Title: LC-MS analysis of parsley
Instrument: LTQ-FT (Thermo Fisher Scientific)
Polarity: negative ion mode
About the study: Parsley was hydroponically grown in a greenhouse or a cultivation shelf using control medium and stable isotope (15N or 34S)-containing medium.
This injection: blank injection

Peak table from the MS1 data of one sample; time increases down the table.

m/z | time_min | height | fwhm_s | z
650.013 | 14.74 | 1.1e3 | 21 | -
480.447 | 14.74 | 9.3e2 | 23 | -
736.682 | 14.74 | 8.3e2 | 33 | -
552.511 | 14.74 | 7.2e2 | 21 | -
526.225 | 14.83 | 1.1e3 | 26 | -
480.468 | 14.83 | 8.2e2 | 8 | -
581.617 | 14.88 | 1.4e3 | 26 | -
613.931 | 14.88 | 8.9e2 | 21 | -
552.537 | 14.88 | 7.5e2 | 26 | -
1105.056 | 14.88 | 7.3e2 | 11 | -
526.232 | 14.92 | 1.3e3 | 18 | -
613.923 | 15.04 | 9.6e2 | 25 | -
581.609 | 15.13 | 1.3e3 | 33 | -
736.691 | 15.18 | 8.3e2 | 44 | -
690.644 | 15.18 | 7.3e2 | 20 | -
650.020 | 15.22 | 1.2e3 | 21 | -
1105.022 | 15.22 | 7.3e2 | 71 | -
480.460 | 15.26 | 8.8e2 | 13 | -
690.653 | 15.26 | 8.6e2 | 54 | -
526.201 | 15.35 | 9.1e2 | 36 | -
581.590 | 15.43 | 1.0e3 | 31 | -
650.011 | 15.43 | 8.8e2 | 38 | -
736.675 | 15.43 | 7.0e2 | 15 | -
526.211 | 15.48 | 1.2e3 | 41 | -
552.521 | 15.48 | 7.6e2 | 41 | -
581.601 | 15.60 | 1.3e3 | 51 | -
613.913 | 15.60 | 9.1e2 | 79 | -
480.465 | 15.77 | 8.4e2 | 13 | -
1381.261 | 15.82 | 8.7e2 | 51 | -
1381.288 | 15.85 | 8.7e2 | 43 | -
526.229 | 15.90 | 1.1e3 | 10 | -
736.708 | 15.90 | 8.7e2 | 23 | -
480.471 | 15.90 | 8.3e2 | 15 | -
613.926 | 15.99 | 8.7e2 | 30 | -
581.631 | 16.15 | 1.4e3 | 15 | -
526.237 | 16.15 | 1.1e3 | 20 | -
650.056 | 16.15 | 1.1e3 | 15 | -
613.938 | 16.15 | 9.0e2 | 31 | -
480.478 | 16.15 | 8.1e2 | 18 | -
650.043 | 16.23 | 9.0e2 | 13 | -
